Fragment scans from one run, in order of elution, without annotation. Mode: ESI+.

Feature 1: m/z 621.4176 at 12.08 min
• 122.1036 / 5
• 265.9692 / 11
• 287.1952 / 15
• 352.2515 / 6
• 379.1888 / 20
• 380.1898 / 7
• 482.5755 / 6
• 600.4636 / 7
• 608.3976 / 5
• 618.3320 / 6
• 618.5443 / 6
• 619.3961 / 17
• 619.4338 / 38
• 621.4187 / 100

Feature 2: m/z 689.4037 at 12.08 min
• 379.1891 / 12
• 620.4246 / 48
• 621.4207 / 100
• 622.4265 / 26
• 623.3847 / 11
• 623.4208 / 14
• 648.4635 / 9
• 658.9357 / 10
• 685.4418 / 11
• 686.4439 / 17
• 687.3979 / 19
• 687.4425 / 17
• 687.5619 / 13
• 689.4020 / 26

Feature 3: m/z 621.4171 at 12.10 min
• 170.0542 / 4
• 197.9715 / 4
• 217.1311 / 4
• 226.9508 / 5
• 287.1948 / 5
• 379.1867 / 16
• 380.1959 / 6
• 524.4745 / 7
• 618.4166 / 13
• 619.3204 / 4
• 619.4041 / 16
• 619.4382 / 27
• 619.5380 / 5
• 621.4152 / 100

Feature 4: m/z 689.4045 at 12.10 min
• 290.2553 / 12
• 362.9216 / 20
• 379.1901 / 22
• 556.8746 / 12
• 620.4323 / 100
• 621.4139 / 99
• 622.4152 / 44
• 624.3975 / 14
• 650.4765 / 12
• 685.4308 / 23
• 686.4395 / 23
• 687.3911 / 27
• 687.4310 / 13
• 689.4006 / 36

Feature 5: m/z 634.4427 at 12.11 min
• 140.0836 / 13
• 158.9673 / 23
• 226.9495 / 32
• 362.9250 / 27
• 379.1931 / 26
• 395.1870 / 17
• 430.9134 / 34
• 520.5712 / 14
• 569.3199 / 17
• 593.3875 / 14
• 631.4866 / 14
• 632.2912 / 12
• 632.4290 / 20
• 634.4412 / 100

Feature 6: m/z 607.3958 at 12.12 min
• 129.9878 / 20
• 173.0799 / 18
• 226.9478 / 16
• 271.1612 / 19
• 282.3135 / 16
• 365.1759 / 18
• 379.1884 / 34
• 380.1848 / 15
• 520.5754 / 23
• 538.5989 / 15
• 587.3817 / 15
• 605.3762 / 16
• 605.4211 / 40
• 607.3961 / 100

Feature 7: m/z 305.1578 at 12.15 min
• 50.0121 / 2
• 113.9638 / 3
• 172.0925 / 2
• 212.2351 / 2
• 227.9704 / 2
• 248.1125 / 2
• 272.2965 / 2
• 285.1815 / 2
• 302.2477 / 2
• 303.1073 / 12
• 305.1578 / 100

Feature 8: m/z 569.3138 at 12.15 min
• 158.9644 / 14
• 224.9992 / 10
• 226.9490 / 32
• 282.2783 / 8
• 294.9352 / 9
• 362.9224 / 32
• 430.9180 / 30
• 443.2448 / 8
• 525.5372 / 8
• 529.3081 / 9
• 537.5822 / 9
• 566.3513 / 14
• 566.6152 / 13
• 569.3141 / 100

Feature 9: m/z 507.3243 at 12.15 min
• 154.1014 / 10
• 209.1527 / 12
• 243.1220 / 16
• 256.3028 / 14
• 301.1104 / 12
• 437.2312 / 26
• 441.3152 / 13
• 464.5073 / 13
• 496.2814 / 11
• 504.2858 / 15
• 505.2659 / 14
• 505.3269 / 18
• 505.4641 / 11
• 507.3271 / 100

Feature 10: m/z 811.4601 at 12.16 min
• 95.9029 / 8
• 122.0947 / 10
• 164.9210 / 9
• 193.1594 / 10
• 265.9653 / 13
• 272.0798 / 9
• 469.9337 / 13
• 470.9421 / 10
• 607.3965 / 15
• 675.4285 / 13
• 678.4626 / 11
• 809.6241 / 9
• 809.6634 / 9
• 811.4583 / 100

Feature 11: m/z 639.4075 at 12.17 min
• 104.9660 / 6
• 127.0369 / 6
• 133.0923 / 7
• 202.1604 / 6
• 375.1870 / 6
• 379.1873 / 9
• 569.3228 / 8
• 635.4457 / 6
• 636.4011 / 9
• 636.4591 / 6
• 636.9604 / 6
• 637.4062 / 15
• 637.5291 / 7
• 639.4078 / 100

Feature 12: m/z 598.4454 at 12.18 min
• 102.0925 / 11
• 159.9798 / 11
• 226.9505 / 13
• 362.9274 / 26
• 374.2294 / 13
• 492.5511 / 14
• 558.5579 / 14
• 563.3800 / 12
• 595.3815 / 100
• 595.4933 / 57
• 595.8465 / 15
• 596.3879 / 71
• 596.4952 / 30
• 598.4526 / 40

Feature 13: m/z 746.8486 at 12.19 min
• 607.3923 / 28
• 608.3890 / 12
• 676.4425 / 15
• 678.4640 / 38
• 679.4648 / 17
• 680.4608 / 12
• 683.4326 / 11
• 709.3830 / 100
• 710.3926 / 52
• 711.3768 / 17
• 743.4968 / 18
• 743.8018 / 17
• 744.8347 / 21
• 746.8422 / 75

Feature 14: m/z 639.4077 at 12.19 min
• 142.9364 / 7
• 153.0802 / 4
• 226.9599 / 4
• 363.1946 / 5
• 395.1818 / 6
• 439.3018 / 4
• 465.8593 / 4
• 569.3202 / 12
• 570.3154 / 12
• 635.4471 / 7
• 636.4514 / 4
• 637.3224 / 5
• 637.4072 / 22
• 639.4062 / 100

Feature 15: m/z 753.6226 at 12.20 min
• 620.4298 / 14
• 621.4146 / 18
• 622.4193 / 8
• 693.3436 / 12
• 709.3822 / 69
• 710.3820 / 54
• 711.3781 / 100
• 711.9484 / 11
• 712.3852 / 32
• 713.3804 / 10
• 716.5494 / 7
• 750.6198 / 7
• 751.5244 / 12
• 753.6179 / 82

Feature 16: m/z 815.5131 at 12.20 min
• 152.0649 / 8
• 164.9261 / 8
• 226.9481 / 10
• 229.0986 / 9
• 230.9962 / 11
• 430.9245 / 9
• 568.2794 / 8
• 663.9410 / 8
• 678.4554 / 8
• 811.4669 / 10
• 812.6588 / 10
• 813.4672 / 14
• 813.6401 / 21
• 815.5126 / 100

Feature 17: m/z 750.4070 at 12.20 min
• 504.4281 / 5
• 620.4266 / 5
• 678.4789 / 7
• 696.3678 / 7
• 709.3772 / 100
• 710.3802 / 59
• 710.4548 / 7
• 711.3788 / 72
• 712.3787 / 21
• 713.3762 / 10
• 746.4221 / 7
• 746.8457 / 14
• 747.4162 / 13
• 747.8511 / 17

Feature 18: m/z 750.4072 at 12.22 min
• 693.3464 / 6
• 694.3477 / 4
• 695.3478 / 3
• 709.3799 / 100
• 710.3837 / 42
• 711.3782 / 47
• 712.3788 / 23
• 713.3851 / 5
• 714.3881 / 3
• 746.8421 / 6
• 747.8496 / 10
• 748.6822 / 2
• 748.8519 / 3
• 750.3969 / 2

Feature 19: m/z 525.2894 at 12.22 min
• 184.8870 / 5
• 197.0764 / 4
• 215.0919 / 5
• 259.1100 / 5
• 310.3564 / 5
• 321.0889 / 5
• 425.2173 / 5
• 453.1801 / 5
• 456.3165 / 5
• 464.2670 / 5
• 522.2437 / 4
• 522.5953 / 55
• 523.5983 / 41
• 525.2871 / 100

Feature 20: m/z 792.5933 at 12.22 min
• 146.9715 / 6
• 205.0512 / 9
• 221.1231 / 7
• 311.2978 / 7
• 379.9201 / 7
• 551.3932 / 7
• 593.3756 / 7
• 620.4251 / 12
• 664.4437 / 8
• 727.4481 / 8
• 755.0329 / 7
• 790.5813 / 7
• 790.6306 / 7
• 792.5933 / 100

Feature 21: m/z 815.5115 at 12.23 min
• 125.1038 / 8
• 226.9559 / 15
• 354.2910 / 10
• 362.9406 / 11
• 678.4677 / 11
• 679.4788 / 12
• 743.4294 / 8
• 795.4993 / 8
• 811.4378 / 11
• 812.5668 / 11
• 813.4549 / 10
• 813.5676 / 13
• 813.6298 / 19
• 815.5146 / 100

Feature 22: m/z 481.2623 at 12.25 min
• 132.0586 / 7
• 254.2822 / 8
• 307.1949 / 8
• 315.1713 / 7
• 394.1362 / 7
• 413.2491 / 7
• 425.9234 / 7
• 441.2962 / 12
• 478.2781 / 7
• 479.2792 / 10
• 479.4017 / 7
• 479.4976 / 8
• 479.5287 / 8
• 481.2623 / 100

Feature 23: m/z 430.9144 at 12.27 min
• 149.0271 / 9
• 150.1251 / 11
• 151.0334 / 9
• 158.9641 / 24
• 160.9704 / 10
• 226.9519 / 100
• 294.9328 / 11
• 311.3037 / 10
• 317.0857 / 9
• 415.2555 / 27
• 420.3801 / 10
• 429.0971 / 9
• 429.1621 / 12
• 429.3156 / 25

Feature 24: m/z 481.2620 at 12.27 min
• 143.1435 / 6
• 157.1402 / 7
• 199.1661 / 6
• 203.9469 / 7
• 254.2833 / 6
• 284.2846 / 6
• 399.1701 / 5
• 441.2960 / 24
• 442.3091 / 5
• 464.5027 / 7
• 478.2606 / 5
• 478.3285 / 5
• 478.7831 / 6
• 481.2625 / 100

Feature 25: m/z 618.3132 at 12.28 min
• 315.0575 / 100
• 316.0604 / 18
• 317.0552 / 25
• 333.0659 / 35
• 335.0663 / 19
• 379.1868 / 56
• 521.2242 / 72
• 522.2288 / 38
• 523.2190 / 32
• 524.2180 / 13
• 577.2842 / 63
• 578.2837 / 46
• 579.2896 / 26
• 580.2913 / 14

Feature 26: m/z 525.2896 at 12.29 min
• 135.0880 / 10
• 147.1212 / 8
• 185.0450 / 8
• 254.2803 / 13
• 270.3230 / 11
• 272.2787 / 8
• 325.0813 / 8
• 367.2950 / 8
• 522.3105 / 8
• 522.5934 / 85
• 523.2857 / 9
• 523.3887 / 10
• 523.6020 / 35
• 525.2904 / 100

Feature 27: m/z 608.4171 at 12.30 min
• 164.9312 / 14
• 240.2784 / 14
• 265.9600 / 22
• 282.3142 / 62
• 325.0526 / 13
• 379.1851 / 24
• 380.4401 / 13
• 520.5812 / 31
• 522.5859 / 16
• 591.4117 / 13
• 605.3686 / 14
• 605.4258 / 21
• 606.5249 / 20
• 608.4151 / 100

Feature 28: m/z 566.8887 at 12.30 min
• 209.2074 / 16
• 226.9502 / 100
• 294.9357 / 36
• 362.9268 / 64
• 418.4198 / 15
• 430.9111 / 59
• 456.2953 / 16
• 457.3246 / 16
• 549.5488 / 19
• 563.8521 / 17
• 564.3663 / 18
• 564.6266 / 21
• 565.3276 / 21
• 565.3672 / 36

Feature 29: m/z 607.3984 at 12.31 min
• 98.1060 / 11
• 173.0800 / 10
• 226.9529 / 16
• 258.2425 / 10
• 282.3126 / 60
• 283.3211 / 16
• 379.1883 / 13
• 401.9390 / 16
• 520.5791 / 26
• 566.5634 / 11
• 604.3634 / 12
• 605.2825 / 12
• 605.4210 / 24
• 607.3953 / 100

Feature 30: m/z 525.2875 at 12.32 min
• 111.0464 / 6
• 129.9856 / 12
• 231.0821 / 6
• 256.9615 / 7
• 270.3152 / 7
• 282.3159 / 6
• 378.2422 / 6
• 455.2723 / 6
• 455.3169 / 6
• 522.3052 / 13
• 522.5957 / 96
• 523.4723 / 8
• 523.6000 / 41
• 525.2877 / 100

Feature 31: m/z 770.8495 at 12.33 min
• 226.9525 / 100
• 262.2519 / 39
• 430.9087 / 57
• 498.9021 / 69
• 566.8873 / 32
• 590.5404 / 35
• 633.4166 / 30
• 634.4321 / 44
• 634.8842 / 32
• 635.4167 / 31
• 752.6155 / 36
• 753.6033 / 42
• 767.5034 / 29
• 770.8507 / 42

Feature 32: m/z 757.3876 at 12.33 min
• 620.4224 / 17
• 621.4096 / 37
• 622.4218 / 18
• 651.4260 / 10
• 697.3521 / 12
• 711.3753 / 13
• 712.3835 / 100
• 713.3860 / 52
• 714.3885 / 13
• 753.6210 / 18
• 754.6210 / 35
• 755.4570 / 15
• 755.6334 / 13
• 757.3892 / 19

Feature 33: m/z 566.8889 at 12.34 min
• 158.9654 / 43
• 226.9513 / 100
• 232.1330 / 21
• 264.2758 / 19
• 294.9435 / 19
• 343.2006 / 17
• 362.9265 / 66
• 363.9383 / 21
• 364.9261 / 17
• 430.9156 / 43
• 511.5828 / 18
• 522.5527 / 20
• 563.4171 / 20
• 565.3439 / 26

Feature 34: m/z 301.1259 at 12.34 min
• 86.9611 / 6
• 231.0790 / 7
• 233.1105 / 9
• 243.1280 / 9
• 279.1038 / 8
• 285.9582 / 7
• 298.3434 / 6
• 299.1075 / 12
• 299.1426 / 8
• 299.1838 / 10
• 301.1256 / 100

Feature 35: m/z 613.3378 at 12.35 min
• 150.0932 / 11
• 268.3044 / 13
• 283.2600 / 18
• 320.8641 / 12
• 347.0866 / 10
• 414.2004 / 10
• 432.1026 / 11
• 476.8384 / 10
• 482.5355 / 9
• 491.2086 / 10
• 509.1054 / 10
• 611.4498 / 12
• 611.5508 / 11
• 613.3403 / 100

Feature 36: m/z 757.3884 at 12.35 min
• 620.4185 / 10
• 621.4104 / 52
• 622.4109 / 27
• 656.3221 / 19
• 696.3494 / 15
• 697.3497 / 10
• 712.3803 / 100
• 713.3824 / 80
• 714.3823 / 18
• 753.6179 / 26
• 754.6219 / 21
• 755.4548 / 32
• 755.5956 / 15
• 757.3871 / 23

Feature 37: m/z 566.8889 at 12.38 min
• 158.9646 / 34
• 208.2039 / 16
• 226.9523 / 100
• 294.9393 / 33
• 362.9279 / 66
• 363.9298 / 27
• 430.9143 / 51
• 431.9250 / 14
• 510.5750 / 15
• 518.8334 / 14
• 522.5537 / 14
• 548.5419 / 14
• 564.6050 / 14
• 565.3483 / 19

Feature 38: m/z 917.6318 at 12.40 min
• 153.0164 / 31
• 226.9522 / 27
• 362.9330 / 26
• 495.5688 / 42
• 621.4156 / 35
• 645.4474 / 27
• 649.4718 / 27
• 782.4080 / 32
• 789.9942 / 34
• 802.5383 / 44
• 914.6607 / 45
• 915.7080 / 32
• 915.7215 / 41
• 917.6298 / 100

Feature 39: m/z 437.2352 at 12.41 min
• 184.0797 / 4
• 184.8907 / 3
• 247.1728 / 4
• 253.1822 / 4
• 311.1106 / 5
• 338.1241 / 3
• 370.0884 / 3
• 389.1931 / 4
• 397.9583 / 4
• 421.3600 / 4
• 434.2924 / 10
• 435.2155 / 8
• 435.2651 / 5
• 437.2350 / 100

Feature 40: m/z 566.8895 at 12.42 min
• 158.9657 / 50
• 159.9645 / 31
• 226.9523 / 94
• 294.9443 / 32
• 362.9263 / 100
• 425.9937 / 22
• 430.9139 / 73
• 481.2730 / 21
• 486.9789 / 20
• 564.3625 / 30
• 564.5020 / 26
• 565.2346 / 30
• 565.2886 / 23
• 565.3653 / 40

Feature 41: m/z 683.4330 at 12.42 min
• 264.1252 / 5
• 287.1037 / 5
• 329.3401 / 6
• 385.2571 / 6
• 522.6119 / 5
• 613.3331 / 9
• 614.3538 / 7
• 630.2559 / 6
• 641.4423 / 5
• 653.4289 / 6
• 681.3733 / 5
• 681.4434 / 14
• 681.4865 / 7
• 683.4341 / 100

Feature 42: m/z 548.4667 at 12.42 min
• 256.2697 / 65
• 268.2914 / 62
• 298.3091 / 56
• 318.0930 / 63
• 365.2305 / 60
• 481.2713 / 100
• 482.2665 / 60
• 493.5405 / 59
• 503.2432 / 67
• 506.5491 / 58
• 545.3612 / 87
• 546.3521 / 90
• 546.4427 / 88
• 546.5657 / 68

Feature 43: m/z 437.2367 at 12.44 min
• 113.0985 / 5
• 131.9946 / 4
• 189.0163 / 5
• 232.9798 / 4
• 271.0956 / 5
• 280.1487 / 4
• 287.1137 / 4
• 320.8602 / 4
• 356.2039 / 4
• 363.1679 / 4
• 434.2882 / 6
• 435.2045 / 4
• 435.2597 / 5
• 437.2351 / 100

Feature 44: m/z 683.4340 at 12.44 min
• 149.1291 / 6
• 226.9496 / 8
• 410.2323 / 6
• 431.0937 / 6
• 532.4534 / 7
• 613.3395 / 13
• 614.3651 / 7
• 619.4031 / 9
• 620.4249 / 8
• 638.6055 / 8
• 678.3878 / 7
• 681.4134 / 9
• 681.5586 / 7
• 683.4337 / 100

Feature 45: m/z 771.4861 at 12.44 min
• 158.9669 / 12
• 226.9519 / 35
• 265.9639 / 9
• 430.9130 / 31
• 469.9155 / 11
• 498.9000 / 11
• 566.8930 / 18
• 590.5501 / 9
• 634.8721 / 10
• 636.4329 / 9
• 752.6066 / 9
• 767.6349 / 10
• 769.5971 / 20
• 771.4846 / 100

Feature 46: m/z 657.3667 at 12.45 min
• 142.9396 / 18
• 165.1612 / 12
• 200.9452 / 11
• 226.9545 / 14
• 264.2804 / 13
• 499.4785 / 12
• 590.5480 / 11
• 593.3763 / 11
• 620.4311 / 12
• 621.4032 / 17
• 654.3959 / 15
• 655.3941 / 14
• 655.6130 / 15
• 657.3663 / 100

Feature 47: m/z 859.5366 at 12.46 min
• 171.0704 / 13
• 223.1639 / 10
• 379.9173 / 12
• 433.2701 / 10
• 441.2968 / 22
• 501.3574 / 11
• 621.4059 / 22
• 645.4153 / 10
• 689.4115 / 10
• 758.8053 / 11
• 777.5099 / 11
• 857.5388 / 56
• 857.6703 / 25
• 859.5353 / 100

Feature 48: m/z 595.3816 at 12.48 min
• 184.8880 / 14
• 226.9520 / 11
• 252.8846 / 9
• 255.2862 / 10
• 339.2156 / 8
• 362.9276 / 10
• 461.0606 / 10
• 525.2892 / 17
• 526.2850 / 9
• 547.2629 / 11
• 592.5389 / 13
• 593.3854 / 17
• 593.4343 / 14
• 595.3799 / 100

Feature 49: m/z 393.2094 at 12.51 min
• 129.9856 / 3
• 149.0247 / 3
• 158.9668 / 3
• 226.9489 / 10
• 261.1322 / 3
• 281.1792 / 6
• 367.2226 / 4
• 387.0681 / 3
• 391.1067 / 4
• 391.1628 / 3
• 391.2082 / 4
• 391.2711 / 3
• 391.3006 / 3
• 393.2097 / 100

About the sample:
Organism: Cyanobacteria
Mass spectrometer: maXis
Study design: A library of chromatographic fractions from cyanobacteria collections was profiled by LC-MS/MS for molecular networking and natural product discovery. Runs are plate-well fractions plus DMSO and solvent blanks; no treatment comparison is designed.
Preparation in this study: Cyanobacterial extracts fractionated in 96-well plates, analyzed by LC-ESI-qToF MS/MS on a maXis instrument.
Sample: method: LC-ESI-qToF MS/MS, maXis
Title: Cyanobacteria
